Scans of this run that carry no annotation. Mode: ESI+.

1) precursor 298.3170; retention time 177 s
298.3150  100
102.0951  15
115.9697  10
117.9613  10
146.0849  9
100.9642  9
109.1066  8
143.9760  8
225.8782  8
130.1205  8
210.8841  8
228.2330  7
166.0040  7
275.2666  7

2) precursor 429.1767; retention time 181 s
415.1580  100
416.1644  56
119.9710  50
427.3485  49
365.1681  47
162.9904  44
193.0116  44
189.0085  43
241.1031  43
301.1290  43
156.9692  42
173.9910  42
246.0980  42
176.9956  40

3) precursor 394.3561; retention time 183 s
394.3552  100
134.0998  19
322.2584  6
177.0118  5
170.9962  5
199.0297  5
56.9660  4
178.0209  4
171.0490  4
135.0992  4
146.9971  4
187.0289  4
191.0079  4
136.1246  4

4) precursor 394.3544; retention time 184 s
394.3550  100
134.0994  37
199.0060  7
323.2659  6
135.1035  6
331.1805  6
173.0184  5
322.2596  5
115.9688  5
185.0162  5
157.0195  5
167.0396  5
195.0996  5
175.9715  4

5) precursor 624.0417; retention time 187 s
622.0366  100
540.0117  14
477.9960  7
558.0225  6
393.9749  4
475.9975  4
455.9910  3
624.0417  3
413.9830  3
541.0128  2
415.9771  2
331.9587  2
289.9489  2
351.9659  2

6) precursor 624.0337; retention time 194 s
622.0286  100
540.0073  15
477.9876  9
475.9923  4
558.0161  4
393.9700  4
331.9528  3
415.9707  3
455.9873  3
624.0298  3
541.0057  2
413.9771  2
351.9605  1
287.9490  1

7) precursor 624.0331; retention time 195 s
622.0292  100
540.0043  15
558.0138  6
477.9861  5
455.9867  4
393.9700  4
475.9916  4
624.0334  2
413.9767  2
269.9357  2
541.0083  2
415.9723  2
351.9583  2
373.9651  2

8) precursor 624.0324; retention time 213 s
622.0288  100
540.0049  15
477.9893  5
558.0134  5
475.9918  4
393.9709  4
624.0331  3
413.9766  3
455.9857  3
541.0091  2
331.9531  2
415.9703  2
289.9421  2
269.9358  2

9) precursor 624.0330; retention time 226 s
622.0291  100
540.0054  16
477.9890  6
558.0139  5
393.9700  4
475.9916  3
455.9860  3
624.0327  3
331.9537  2
415.9698  2
413.9755  2
541.0078  2
351.9581  2
289.9419  1

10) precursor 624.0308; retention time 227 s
622.0289  100
540.0051  15
477.9885  6
558.0148  5
475.9926  5
455.9862  4
393.9695  4
624.0322  3
331.9522  3
415.9709  3
413.9766  2
541.0084  2
351.9609  2
353.9551  1

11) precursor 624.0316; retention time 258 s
622.0285  100
540.0046  13
477.9878  6
558.0146  4
475.9912  3
393.9697  3
413.9752  2
455.9854  2
624.0316  2
541.0061  2
331.9531  2
415.9709  2
289.9430  1
351.9581  1

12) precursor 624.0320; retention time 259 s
622.0285  100
540.0047  12
558.0137  5
477.9877  5
393.9697  3
475.9934  3
455.9859  3
413.9760  2
624.0316  2
415.9708  2
541.0058  2
331.9534  2
351.9581  1
457.9805  1

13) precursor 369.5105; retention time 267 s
355.9552  100
288.9838  95
100.9718  88
247.9304  87
270.9790  85
229.9204  76
289.9407  69
254.9254  66
271.9294  63
297.9673  57
95.0860  57
246.9225  55
251.9241  54
285.9883  53

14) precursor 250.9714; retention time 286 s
115.9589  100
133.9679  37
167.9160  15
187.9180  9
113.9614  9
185.9270  9
152.9595  9
166.9283  9
116.9570  8
227.9603  8
180.8680  7
205.9272  7
97.9959  7
158.8864  7

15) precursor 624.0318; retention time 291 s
622.0288  100
540.0045  12
477.9872  5
558.0154  4
393.9693  4
475.9922  3
624.0334  3
455.9847  2
413.9755  2
415.9715  2
331.9531  1
541.0057  1
289.9427  1
351.9585  1

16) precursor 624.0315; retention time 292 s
622.0284  100
540.0046  12
477.9874  5
558.0146  4
475.9921  3
393.9692  3
624.0318  2
413.9761  2
455.9861  2
415.9707  2
331.9520  2
351.9581  1
541.0058  1

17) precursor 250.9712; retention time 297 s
115.9597  100
133.9709  15
152.9482  12
220.1356  9
113.9650  8
117.9575  8
207.9231  8
202.8893  8
116.9690  7
169.9104  7
204.9472  7
114.9639  7
161.8670  7
226.9501  7

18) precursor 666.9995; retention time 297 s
622.0262  100
540.0019  13
623.0271  13
558.0100  9
602.0184  4
624.0264  4
393.9684  4
455.9910  4
477.9812  4
520.0054  4
415.9675  4
430.8023  4
410.8487  3
482.8481  3

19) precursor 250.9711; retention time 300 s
115.9598  100
133.9691  21
227.9514  13
161.0259  10
134.0305  9
188.8963  8
155.0142  8
150.9405  8
178.9192  8
152.9620  8
117.9589  8
132.9121  8
184.9272  8
133.1024  7

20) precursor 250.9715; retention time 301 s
115.9595  100
133.9694  21
113.9626  13
123.0466  8
206.9555  8
132.9734  7
183.9177  7
194.8891  7
194.9502  7
144.8707  7
143.9701  7
249.0165  6
236.8448  6
172.9764  6

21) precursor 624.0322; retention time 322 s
622.0288  100
540.0041  13
477.9878  5
558.0142  5
393.9696  4
475.9912  4
624.0316  3
455.9865  3
415.9697  2
413.9762  2
331.9534  2
541.0065  2
351.9589  2
289.9424  1

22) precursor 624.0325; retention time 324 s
622.0287  100
540.0046  14
477.9879  5
558.0155  5
393.9696  4
475.9919  3
455.9854  3
624.0309  3
413.9760  3
541.0065  2
415.9709  2
331.9525  2
351.9597  2
457.9812  1

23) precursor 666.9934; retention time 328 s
622.0270  100
540.0109  27
558.0063  16
623.0381  15
431.9885  13
191.9836  12
433.9739  12
123.0863  12
625.8387  12
171.0291  11
136.0609  10
458.8087  10
623.1011  10
478.9991  9

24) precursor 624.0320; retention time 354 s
622.0286  100
540.0048  13
477.9880  6
558.0145  5
393.9697  4
475.9914  4
455.9858  3
624.0311  2
415.9714  2
413.9761  2
541.0071  2
331.9535  2
351.9582  1
289.9415  1

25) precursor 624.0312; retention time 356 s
622.0287  100
540.0049  13
477.9875  6
393.9687  6
558.0156  5
475.9919  3
624.0306  3
455.9856  3
413.9746  2
331.9534  2
415.9720  2
541.0079  2
289.9424  1
269.9369  1

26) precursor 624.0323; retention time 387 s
622.0289  100
540.0052  13
558.0161  5
477.9868  5
393.9704  3
624.0340  3
455.9859  3
475.9933  3
413.9745  3
415.9722  3
351.9596  2
541.0035  2
331.9537  2
289.9426  2

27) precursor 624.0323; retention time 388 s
622.0285  100
540.0052  11
477.9880  5
558.0162  4
393.9698  4
455.9858  3
475.9920  3
331.9531  3
624.0352  3
413.9775  3
541.0074  2
415.9702  2
351.9614  1
289.9440  1

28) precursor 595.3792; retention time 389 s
595.3795  100
405.1841  15
283.9554  14
397.7681  14
593.3870  14
316.2080  13
272.9076  13
323.2561  13
370.8725  13
563.3541  12
308.8637  12
401.7344  12
539.2539  12
149.0274  12

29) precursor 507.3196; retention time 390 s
507.3186  100
302.1328  12
301.1372  11
192.1765  9
230.1594  9
367.7954  9
156.0781  9
295.8671  9
258.0871  8
231.9935  8
475.0288  8
149.0178  8
250.0838  8
422.7574  8

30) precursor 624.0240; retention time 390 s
622.0190  100
539.9976  15
477.9809  8
558.0044  6
393.9635  3
475.9868  3
455.9782  3
624.0223  3
415.9645  2
540.9991  2
331.9483  2
353.9503  2
413.9715  2
351.9525  1

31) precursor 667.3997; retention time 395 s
667.4008  100
622.0315  27
375.1876  14
624.0259  14
295.0857  14
514.7465  14
518.7590  13
558.0181  13
371.2132  13
414.9005  13
333.1915  12
415.9725  12
477.9954  12
161.0741  12

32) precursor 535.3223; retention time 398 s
535.3244  100
118.9191  9
269.0039  9
192.9766  8
151.9951  8
437.0939  8
449.0896  8
347.0996  8
271.1174  8
335.0174  8
200.0568  7
396.0452  7
354.1753  7
383.6824  7

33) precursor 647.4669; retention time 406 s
647.4651  100
404.0241  12
141.9761  10
590.8131  10
225.1183  9
328.1990  9
293.1968  9
456.6570  9
338.9962  8
643.0067  8
222.9019  8
184.8907  8
255.0914  8
333.2819  8

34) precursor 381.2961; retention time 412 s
338.3399  100
163.1467  96
303.3043  89
214.2498  86
149.1331  80
109.1008  78
125.1339  69
142.1217  67
212.2035  65
135.1159  54
191.1747  47
205.1889  44
269.2320  43
106.0741  39

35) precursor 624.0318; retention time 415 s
622.0282  100
540.0045  14
477.9883  6
558.0153  5
393.9699  4
455.9856  4
475.9924  4
624.0316  3
415.9701  3
331.9525  2
351.9567  2
413.9773  2
541.0060  2
289.9421  1

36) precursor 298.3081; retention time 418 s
298.3089  100
171.1566  13
107.0879  11
109.1216  10
215.0370  10
130.1243  10
181.1223  10
188.9961  10
109.0717  10
157.1226  10
173.0916  9
119.9530  9
111.1178  9
123.0776  9

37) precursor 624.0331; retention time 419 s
622.0284  100
540.0046  17
558.0152  5
393.9696  4
477.9880  4
413.9753  4
455.9846  3
475.9930  3
331.9511  3
624.0313  3
541.0075  2
415.9707  2
351.9589  2
289.9442  2

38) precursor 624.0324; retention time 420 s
622.0281  100
540.0039  13
477.9875  7
558.0137  5
475.9923  4
393.9693  3
455.9852  3
541.0026  3
415.9699  3
624.0311  3
331.9545  2
413.9756  2
289.9427  1
478.9889  1

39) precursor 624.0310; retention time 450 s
622.0286  100
540.0050  14
477.9883  7
558.0156  6
455.9865  5
393.9702  4
475.9930  3
413.9762  3
541.0059  3
624.0337  2
415.9727  2
331.9548  2
291.9383  1
351.9604  1

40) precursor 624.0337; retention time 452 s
622.0289  100
540.0050  13
477.9886  5
393.9706  4
558.0150  4
475.9927  3
455.9873  3
331.9534  2
351.9601  2
624.0338  2
415.9723  2
413.9764  2
291.9388  2
289.9435  1

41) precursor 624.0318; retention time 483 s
622.0285  100
540.0052  14
477.9871  5
558.0141  5
393.9694  4
475.9926  3
415.9703  2
455.9865  2
413.9769  2
624.0309  2
331.9532  2
351.9591  2
541.0051  1
289.9410  1

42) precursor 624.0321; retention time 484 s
622.0285  100
540.0046  12
477.9873  5
558.0143  4
393.9688  4
475.9904  3
455.9858  3
624.0323  2
413.9753  2
541.0051  2
415.9722  2
331.9523  2
289.9427  1
351.9589  1

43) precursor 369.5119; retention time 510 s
247.9324  100
243.9425  66
254.8636  60
262.9190  51
309.1392  51
234.8270  47
331.9565  46
229.9297  45
309.9445  45
312.9323  43
285.9560  40
289.9856  40
292.9413  40
311.9520  40

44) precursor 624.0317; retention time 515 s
622.0286  100
540.0043  11
477.9878  5
558.0147  4
393.9691  3
475.9905  3
624.0327  2
455.9858  2
413.9753  2
415.9703  2
331.9521  2
289.9422  2
351.9589  2
541.0050  1

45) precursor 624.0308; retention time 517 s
622.0280  100
540.0038  12
477.9872  5
558.0147  4
393.9687  3
455.9850  3
475.9909  3
541.0054  2
413.9750  2
331.9524  2
624.0305  2
415.9710  2
351.9573  1
457.9812  1

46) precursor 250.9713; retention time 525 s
115.9593  100
133.9683  27
113.9619  17
167.9161  12
177.9262  9
107.9286  8
98.9131  8
128.8779  8
168.0294  8
150.9113  8
209.9027  8
134.9753  7
203.9290  7
122.8879  7

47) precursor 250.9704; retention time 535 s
115.9597  100
133.9691  58
113.9662  18
117.9619  14
132.9190  11
127.8689  10
173.1359  10
195.1001  10
185.0841  9
208.9272  9
185.9215  9
206.9183  9
188.9632  9
147.8961  9

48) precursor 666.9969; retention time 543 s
622.0267  100
623.0261  23
624.0356  13
558.0056  9
336.8075  8
602.0206  7
622.1306  7
540.0021  7
413.9828  7
478.9861  6
538.0075  6
180.9938  6
185.9505  6
582.0051  6

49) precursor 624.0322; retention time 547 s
622.0283  100
540.0046  13
477.9875  5
393.9690  4
558.0148  4
455.9857  3
475.9917  3
624.0314  3
413.9761  2
331.9534  2
541.0062  2
415.9714  2
351.9586  1
289.9428  1

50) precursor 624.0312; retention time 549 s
622.0290  100
540.0049  12
477.9880  5
558.0150  4
393.9693  3
475.9911  3
455.9854  2
413.9759  2
624.0312  2
541.0077  2
415.9710  2
331.9535  2
289.9426  1
351.9583  1

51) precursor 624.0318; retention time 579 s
622.0289  100
540.0048  12
477.9881  5
558.0144  5
475.9925  3
393.9703  3
455.9858  3
413.9744  3
624.0319  3
415.9714  2
331.9541  2
289.9422  2
541.0079  2
457.9805  1

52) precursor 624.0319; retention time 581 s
622.0286  100
540.0039  14
477.9882  6
558.0137  4
393.9693  4
475.9943  3
455.9854  3
413.9744  3
624.0317  2
541.0052  2
331.9528  2
415.9702  2
351.9594  1
457.9817  1

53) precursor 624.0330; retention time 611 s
622.0286  100
540.0051  14
477.9890  7
558.0153  5
475.9905  4
393.9703  4
455.9857  3
413.9767  3
415.9724  3
624.0336  3
331.9520  2
541.0080  2
351.9598  2
289.9420  2

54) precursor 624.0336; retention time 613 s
622.0287  100
540.0046  11
477.9878  5
558.0156  4
475.9930  4
455.9854  3
393.9692  3
624.0341  3
415.9710  2
331.9531  2
541.0072  2
413.9751  2
351.9581  2
290.9243  1

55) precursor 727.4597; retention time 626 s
727.4594  100
349.7007  9
357.1671  9
471.4472  8
174.9930  8
587.1140  8
588.0579  8
184.8844  8
415.0991  8
193.0844  7
158.9620  7
260.9186  7
323.2169  7
379.7719  7

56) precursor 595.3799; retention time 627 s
595.3817  100
297.1518  4
357.1971  4
257.1436  4
417.3863  4
450.2660  4
331.1846  4
346.1894  4
98.9568  4
242.0650  3
533.0680  3
350.1841  3
357.9225  3
317.2056  3

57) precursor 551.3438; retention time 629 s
551.3453  100
230.9530  13
163.1417  12
279.1910  12
389.7546  12
232.9995  12
444.8633  11
453.0804  11
296.1164  10
394.0951  10
201.8994  10
271.7386  10
186.0876  10
365.7470  10

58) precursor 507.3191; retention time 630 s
507.3174  100
405.8098  14
289.9881  13
425.7745  12
155.0738  12
169.0773  11
373.0746  11
316.9951  11
383.1275  10
462.1673  10
208.1552  10
137.9248  10
230.8623  10
273.0771  10

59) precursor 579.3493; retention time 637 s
579.3518  100
301.1382  16
389.2093  13
134.1071  12
199.0412  11
225.0866  11
533.1570  11
279.2133  10
311.2476  10
315.1779  10
319.1462  10
348.1721  10
236.1369  9
295.9137  9

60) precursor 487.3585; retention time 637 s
487.3629  100
160.9839  12
167.0963  11
230.9002  11
384.7060  11
118.8870  11
156.0165  11
203.9365  10
236.1644  10
215.0904  10
161.1252  10
447.7992  10
209.0781  10
301.1401  10

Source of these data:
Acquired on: maXis
Method: organic extract, maXis
Run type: blank
Dataset: Human dataset
